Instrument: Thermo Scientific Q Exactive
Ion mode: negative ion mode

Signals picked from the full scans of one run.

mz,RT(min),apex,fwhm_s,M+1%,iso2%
511.400,2.42,2.9e5,2,-,-
257.176,2.43,1.4e6,6,-,-
149.009,2.43,8.0e5,8,-,-
166.040,2.43,7.2e5,6,-,-
352.125,2.43,5.1e5,4,-,-
385.296,2.44,1.7e6,7,27,-
295.192,2.44,1.1e6,8,-,-
923.505,2.44,5.2e5,5,50,-
279.124,2.44,3.8e5,5,-,-
499.364,2.44,3.6e5,6,-,-
230.122,2.44,3.5e5,3,-,-
120.038,2.44,2.8e5,2,-,-
399.311,2.44,1.3e6,6,-,-
267.197,2.44,4.6e5,6,-,-
511.328,2.44,3.7e5,6,-,-
387.098,2.44,3.4e5,4,-,-
343.103,2.44,2.5e5,2,-,-
386.264,2.44,2.5e5,2,-,-
409.223,2.44,2.5e5,2,-,-
329.233,2.45,1.6e6,6,-,-
404.229,2.45,3.6e5,2,-,-
392.193,2.45,2.6e5,2,-,-
285.244,2.45,7.0e5,5,-,-
265.181,2.45,4.7e5,6,-,-
165.056,2.45,4.1e5,6,-,-
157.087,2.45,3.4e5,3,-,-
497.385,2.46,6.5e5,10,-,-
213.041,2.46,4.3e5,5,-,-
371.317,2.46,2.6e5,2,-,-
343.170,2.46,6.9e5,4,-,-
208.062,2.46,5.9e5,5,-,-
455.338,2.47,1.7e6,7,-,-
231.124,2.47,1.2e6,5,-,-
297.047,2.47,6.9e5,5,-,-
183.139,2.47,3.8e5,4,-,-
315.075,2.47,1.2e6,5,-,-
330.237,2.47,3.6e5,3,-,-
253.181,2.48,1.3e6,9,-,-
91.022,2.48,9.3e5,6,-,-
221.155,2.48,8.4e5,5,-,-
323.186,2.48,7.0e5,6,-,-
336.130,2.48,5.8e5,3,-,-
411.203,2.48,4.9e5,8,-,-
142.917,2.48,4.4e5,3,-,-
314.078,2.48,1.6e6,6,-,-
209.155,2.48,1.5e6,5,-,-
613.506,2.48,7.4e5,3,-,-
641.573,2.49,1.7e6,4,44,-
441.322,2.49,9.1e5,14,-,-
155.108,2.49,5.2e5,4,-,-
203.056,2.49,4.9e5,6,-,-
483.260,2.49,4.5e5,4,-,-
316.148,2.49,3.6e5,6,-,-
361.238,2.49,3.4e5,4,-,-
383.244,2.49,1.7e6,15,-,-
614.545,2.49,1.2e6,8,-,-
353.233,2.49,9.9e5,13,-,-
417.647,2.49,8.7e5,2,-,-
539.395,2.49,6.5e5,6,-,-
260.122,2.49,5.7e5,4,-,-
342.200,2.49,4.9e5,4,-,-
339.218,2.50,1.4e6,12,-,-
397.259,2.50,1.3e6,16,-,-
215.056,2.50,1.2e6,17,-,-
479.374,2.50,1.1e6,6,-,-
485.312,2.50,9.2e5,9,-,-
411.275,2.50,7.9e5,16,-,-
513.379,2.50,6.0e5,3,-,-
365.197,2.50,5.5e5,3,-,-
481.281,2.50,5.1e5,2,-,-
201.113,2.50,4.5e5,8,-,-
383.317,2.50,1.4e6,4,-,-
455.302,2.50,9.9e5,9,-,-
499.327,2.50,9.8e5,7,-,-
381.229,2.50,8.2e5,15,-,-
457.318,2.50,7.8e5,8,-,-
586.513,2.50,6.7e5,7,-,-
365.117,2.50,6.6e5,4,-,-
513.343,2.50,5.9e5,8,-,-
191.071,2.50,5.5e5,5,-,-
441.286,2.51,1.7e6,8,-,-
401.292,2.51,1.1e6,9,-,-
469.317,2.51,9.6e5,9,-,-
585.474,2.51,9.4e5,4,-,-
483.296,2.51,9.3e5,8,-,-
471.333,2.51,9.0e5,6,-,-
335.223,2.51,7.8e5,5,-,-
453.286,2.51,7.5e5,5,-,-
515.432,2.51,7.4e5,3,-,-
315.218,2.51,7.3e5,8,-,-
225.150,2.51,7.2e5,12,-,-
511.254,2.51,6.3e5,5,-,-
535.277,2.51,5.6e5,2,-,-
543.354,2.51,5.6e5,2,-,-
384.248,2.51,5.2e5,7,-,-
409.224,2.51,5.2e5,2,-,-
213.113,2.51,4.3e5,9,-,-
415.307,2.51,1.5e6,7,-,-
399.275,2.51,1.4e6,12,-,-
372.248,2.51,1.1e6,6,-,-
333.091,2.51,1.1e6,5,-,-
487.401,2.51,9.8e5,4,-,-
425.254,2.51,8.5e5,14,-,-
517.302,2.51,6.5e5,2,-,-
179.038,2.51,6.5e5,11,-,-
527.358,2.51,5.7e5,6,-,-
585.510,2.52,1.8e6,7,-,-
133.992,2.52,1.7e6,9,-,-
471.297,2.52,1.1e6,9,-,-
429.195,2.52,1.0e6,5,-,-
483.333,2.52,9.8e5,9,-,-
405.178,2.52,8.1e5,13,-,-
82.954,2.52,8.0e5,8,-,-
527.322,2.52,7.5e5,7,-,-
541.338,2.52,6.9e5,3,-,-
226.916,2.52,6.7e5,4,-,-
381.156,2.52,6.2e5,7,-,-
557.295,2.52,4.8e5,2,-,-
383.135,2.52,4.8e5,2,-,-
427.271,2.52,1.5e6,9,-,-
299.077,2.52,1.4e6,7,-,-
381.193,2.52,1.3e6,8,-,-
509.289,2.52,1.1e6,5,-,-
411.239,2.52,1.0e6,20,-,-
396.277,2.52,8.7e5,5,-,-
510.290,2.52,7.6e5,3,-,-
224.028,2.52,5.5e5,4,-,-
270.179,2.52,5.0e5,6,-,-
445.245,2.53,1.8e6,14,-,-
375.250,2.53,1.4e6,5,-,-
487.291,2.53,8.7e5,13,-,-
531.275,2.53,8.7e5,5,-,-
297.153,2.53,8.3e5,6,-,-
267.160,2.53,7.3e5,13,-,-
527.286,2.53,6.5e5,2,-,-
404.311,2.53,1.5e6,7,-,-
519.282,2.53,1.2e6,7,-,-
367.212,2.53,9.7e5,13,-,-
501.307,2.53,9.0e5,11,-,-
136.991,2.53,8.9e5,7,-,-
557.442,2.53,8.6e5,4,-,-
461.204,2.53,8.1e5,13,-,-
455.193,2.53,7.7e5,12,-,-
159.103,2.53,7.4e5,12,-,-
395.171,2.53,7.3e5,12,-,-
453.249,2.53,6.8e5,5,-,-
372.275,2.53,5.5e5,4,-,-
573.292,2.53,5.2e5,3,-,-
116.929,2.54,1.7e6,6,-,-
257.067,2.54,8.0e5,2,-,-
461.291,2.54,7.8e5,4,-,-
418.601,2.54,7.8e5,3,-,-
532.368,2.54,7.6e5,3,-,-
337.129,2.54,7.1e5,12,-,-
695.565,2.54,6.5e5,3,-,-
203.094,2.54,5.8e5,4,-,-
339.109,2.54,5.7e5,4,-,-
376.280,2.54,1.8e6,7,-,-
469.280,2.54,6.8e5,8,-,-
387.275,2.54,6.8e5,9,-,-
535.276,2.54,5.7e5,2,-,-
373.259,2.55,1.6e6,7,-,-
385.260,2.55,1.5e6,17,-,-
496.274,2.55,1.3e6,5,-,-
669.163,2.55,1.2e6,5,-,-
357.302,2.55,1.2e6,8,-,-
498.290,2.55,1.1e6,5,-,-
667.533,2.55,8.2e5,4,-,-
297.047,2.55,7.8e5,5,-,-
443.301,2.55,7.8e5,8,-,-
231.051,2.55,7.6e5,4,-,-
179.035,2.55,7.1e5,5,-,-
353.125,2.55,6.8e5,12,-,-
443.265,2.56,1.5e6,13,-,-
339.181,2.56,1.4e6,12,-,-
397.222,2.56,1.4e6,12,-,-
369.228,2.56,1.3e6,15,-,-
517.266,2.56,1.1e6,14,-,-
262.620,2.56,1.1e6,5,-,-
189.004,2.56,1.0e6,10,-,-
284.122,2.56,1.0e6,10,-,-
224.919,2.56,8.8e5,8,-,-
117.019,2.56,7.8e5,5,-,-
411.166,2.56,7.3e5,8,-,-
497.312,2.56,7.1e5,9,-,-
223.134,2.56,6.5e5,2,-,-
545.260,2.56,6.4e5,11,-,-
265.148,2.56,6.0e5,4,-,-
455.230,2.56,1.3e6,13,-,-
497.277,2.56,9.4e5,8,-,-
499.254,2.56,9.3e5,14,-,-
344.180,2.56,8.3e5,12,-,-
515.250,2.56,8.2e5,14,-,-
513.307,2.56,7.8e5,12,-,-
557.333,2.56,5.8e5,5,-,-
441.249,2.57,1.8e6,8,-,-
457.281,2.57,1.7e6,9,-,-
191.108,2.57,1.6e6,7,-,-
457.209,2.57,1.3e6,13,-,-
499.292,2.57,1.3e6,8,-,-
425.219,2.57,9.4e5,12,-,-
503.250,2.57,8.8e5,12,-,-
367.140,2.57,8.4e5,12,-,-
277.108,2.57,6.4e5,5,-,-
418.052,2.57,6.3e5,1,-,-
386.228,2.57,6.1e5,3,-,-
227.056,2.57,6.0e5,5,-,-
279.124,2.57,1.4e6,8,-,-
427.233,2.57,1.3e6,14,-,-
501.270,2.57,1.3e6,13,-,-
323.151,2.57,1.3e6,12,-,-
487.219,2.57,1.1e6,12,-,-
367.177,2.57,1.0e6,10,-,-
368.247,2.57,9.8e5,6,-,-
265.075,2.57,8.4e5,24,-,-
309.102,2.57,7.6e5,4,-,-
395.208,2.57,7.5e5,10,-,-
397.151,2.57,7.1e5,9,-,-
497.239,2.57,6.0e5,2,-,-
427.161,2.57,5.7e5,4,-,-
417.177,2.58,1.6e6,11,-,-
471.260,2.58,1.5e6,13,-,-
363.167,2.58,1.3e6,11,-,-
415.270,2.58,1.0e6,12,-,-
571.458,2.58,9.8e5,5,-,-
413.197,2.58,9.2e5,4,-,-
243.196,2.58,9.1e5,5,-,-
445.281,2.58,8.8e5,12,-,-
174.049,2.58,8.1e5,10,-,-
215.129,2.58,7.5e5,16,-,-
431.264,2.58,7.4e5,12,-,-
199.170,2.58,6.7e5,8,-,-
545.297,2.58,6.0e5,9,-,-
471.223,2.58,1.3e6,14,-,-
455.266,2.58,9.3e5,14,-,-
425.182,2.58,9.0e5,13,-,-
529.266,2.58,8.9e5,13,-,-
483.224,2.58,7.0e5,9,-,-
453.213,2.58,6.9e5,8,-,-
399.166,2.59,1.5e6,13,-,-
544.430,2.59,1.2e6,3,-,-
429.177,2.59,1.2e6,12,-,-
337.166,2.59,1.1e6,12,-,-
231.992,2.59,1.0e6,8,-,-
353.197,2.59,1.0e6,17,-,-
529.302,2.59,7.9e5,12,-,-
256.164,2.59,7.1e5,5,-,-
467.229,2.59,6.8e5,6,-,-
527.286,2.59,5.7e5,5,-,-
447.188,2.59,5.3e5,7,-,-
443.229,2.59,1.8e6,13,-,-
429.249,2.59,1.7e6,13,-,-
385.151,2.59,1.7e6,11,-,-
245.067,2.59,1.4e6,16,-,-
413.255,2.59,1.3e6,15,-,-
429.286,2.59,1.3e6,10,-,-
311.186,2.59,1.3e6,12,-,-
353.161,2.59,1.3e6,15,-,-
432.304,2.59,1.3e6,5,-,-
358.196,2.59,1.3e6,9,-,-
401.254,2.59,1.2e6,13,-,-
330.201,2.59,1.2e6,6,-,-
477.235,2.59,1.0e6,14,-,-
469.245,2.59,9.5e5,13,-,-
295.155,2.59,8.9e5,12,-,-
469.208,2.59,8.8e5,7,-,-
503.286,2.59,8.6e5,13,-,-
357.207,2.59,7.4e5,3,-,-
547.276,2.59,6.8e5,10,-,-
325.166,2.60,1.5e6,15,-,-
415.162,2.60,8.6e5,14,-,-
130.087,2.60,6.8e5,3,-,-
351.145,2.60,6.4e5,6,-,-
527.250,2.60,4.7e5,2,-,-
531.282,2.60,8.8e5,9,-,-
193.087,2.60,5.8e5,9,-,-
281.140,2.61,1.6e6,12,-,-
333.229,2.61,1.3e6,5,-,-
371.135,2.61,1.2e6,11,-,-
373.224,2.61,1.2e6,14,-,-
485.239,2.61,1.1e6,12,-,-
265.108,2.61,7.6e5,7,-,-
441.176,2.61,7.1e5,11,-,-
355.213,2.61,1.5e6,21,-,-
489.235,2.61,1.4e6,14,-,-
403.270,2.61,1.3e6,7,-,-
300.154,2.61,9.0e5,9,-,-
439.197,2.61,6.5e5,7,-,-
458.248,2.61,6.2e5,4,-,-
281.176,2.61,5.7e5,2,-,-
274.102,2.61,4.9e5,2,-,-
299.259,2.61,4.8e5,2,-,-
163.076,2.62,1.4e6,9,-,-
263.628,2.62,1.4e6,7,-,-
346.160,2.62,6.3e5,8,-,-
515.322,2.62,5.0e5,2,-,-
434.212,2.62,1.2e6,5,-,-
363.203,2.62,1.0e6,10,-,-
417.045,2.62,9.6e5,4,-,-
237.077,2.62,8.2e5,9,-,-
389.547,2.62,7.5e5,2,-,-
430.217,2.62,6.7e5,7,-,-
469.281,2.62,5.6e5,3,-,-
138.020,2.62,5.0e5,7,-,-
229.181,2.63,1.7e6,5,-,-
445.199,2.63,1.6e6,3,-,-
309.135,2.63,1.0e6,10,-,-
374.155,2.63,5.8e5,3,-,-
165.092,2.63,4.9e5,3,-,-
101.024,2.63,1.3e6,35,-,-
427.162,2.63,5.4e5,3,-,-
323.114,2.63,4.6e5,3,-,-
125.061,2.64,1.7e6,8,-,-
73.029,2.64,1.0e6,14,-,-
209.082,2.64,6.6e5,7,-,-
383.172,2.64,1.7e6,13,-,-
281.103,2.64,1.6e6,10,-,-
345.228,2.64,1.5e6,8,-,-
303.109,2.64,1.5e6,10,-,-
491.250,2.64,1.5e6,6,-,-
123.045,2.64,1.3e6,11,-,-
443.193,2.64,1.3e6,12,-,-
153.056,2.64,1.2e6,9,-,-
149.061,2.64,1.1e6,11,-,-
388.993,2.64,8.9e5,2,-,-
373.046,2.64,6.9e5,5,-,-
231.124,2.64,6.9e5,11,-,-
284.159,2.64,6.7e5,8,-,-
145.014,2.64,6.0e5,5,-,-
290.133,2.64,6.0e5,5,-,-
116.929,2.64,5.5e5,2,-,-
381.156,2.64,4.8e5,4,-,-
129.092,2.65,1.7e6,6,-,-
447.224,2.65,1.6e6,8,-,-
473.275,2.65,1.6e6,9,-,-
111.045,2.65,1.5e6,10,-,-
325.129,2.65,1.4e6,13,-,-
258.106,2.65,1.4e6,8,-,-
487.255,2.65,1.4e6,12,-,-
195.066,2.65,1.2e6,6,-,-
488.246,2.65,1.2e6,4,-,-
489.270,2.65,1.2e6,6,-,-
135.045,2.65,1.1e6,7,-,-
419.193,2.65,1.1e6,10,-,-
131.071,2.65,1.1e6,7,-,-
461.276,2.65,1.0e6,9,-,-
197.118,2.65,9.6e5,12,-,-
235.098,2.65,9.3e5,4,-,-
501.235,2.65,9.0e5,13,-,-
346.196,2.65,8.7e5,7,-,-
478.227,2.65,8.4e5,3,-,-
435.224,2.65,8.3e5,7,-,-
411.166,2.65,7.9e5,5,-,-
179.038,2.65,7.7e5,5,-,-
517.302,2.65,7.2e5,9,-,-
228.132,2.65,6.9e5,5,-,-
223.098,2.65,6.8e5,9,-,-
432.233,2.65,6.8e5,6,-,-
531.317,2.65,6.4e5,4,-,-
109.066,2.65,6.2e5,7,-,-
87.045,2.65,6.1e5,2,-,-
188.101,2.65,5.2e5,5,-,-
151.076,2.65,1.4e6,6,-,-
229.072,2.65,1.3e6,26,-,-
209.118,2.65,8.7e5,6,-,-
211.061,2.65,6.3e5,6,-,-
145.051,2.65,5.9e5,5,-,-
533.297,2.65,4.8e5,2,-,-
215.165,2.66,1.7e6,5,-,-
226.117,2.66,5.7e5,4,-,-
288.154,2.66,9.2e5,6,-,-
203.056,2.66,7.7e5,9,-,-
181.087,2.66,7.1e5,7,-,-
158.054,2.66,5.2e5,3,-,-
274.102,2.66,4.9e5,3,-,-
390.140,2.66,4.0e5,2,-,-
311.114,2.67,1.3e6,14,-,-
441.213,2.67,1.2e6,13,-,-
491.359,2.67,1.1e6,4,-,-
333.192,2.67,9.2e5,6,-,-
347.135,2.67,8.2e5,8,-,-
289.093,2.67,7.1e5,16,-,-
173.118,2.67,5.3e5,3,-,-
341.125,2.67,1.3e6,27,-,-
183.103,2.67,1.1e6,7,-,-
477.271,2.67,1.0e6,8,-,-
330.164,2.67,9.0e5,6,-,-
388.171,2.67,7.7e5,6,-,-
395.244,2.67,6.1e5,4,-,-
405.286,2.67,5.2e5,3,-,-
304.148,2.67,5.1e5,4,-,-
185.046,2.68,1.2e6,11,-,-
97.029,2.68,7.4e5,7,-,-
287.223,2.68,7.2e5,5,-,-
300.117,2.68,4.8e5,3,-,-
476.259,2.68,4.7e5,2,-,-
187.061,2.68,1.3e6,11,-,-
361.151,2.68,1.2e6,11,-,-
240.096,2.68,1.1e6,7,-,-
391.162,2.68,1.0e6,5,-,-
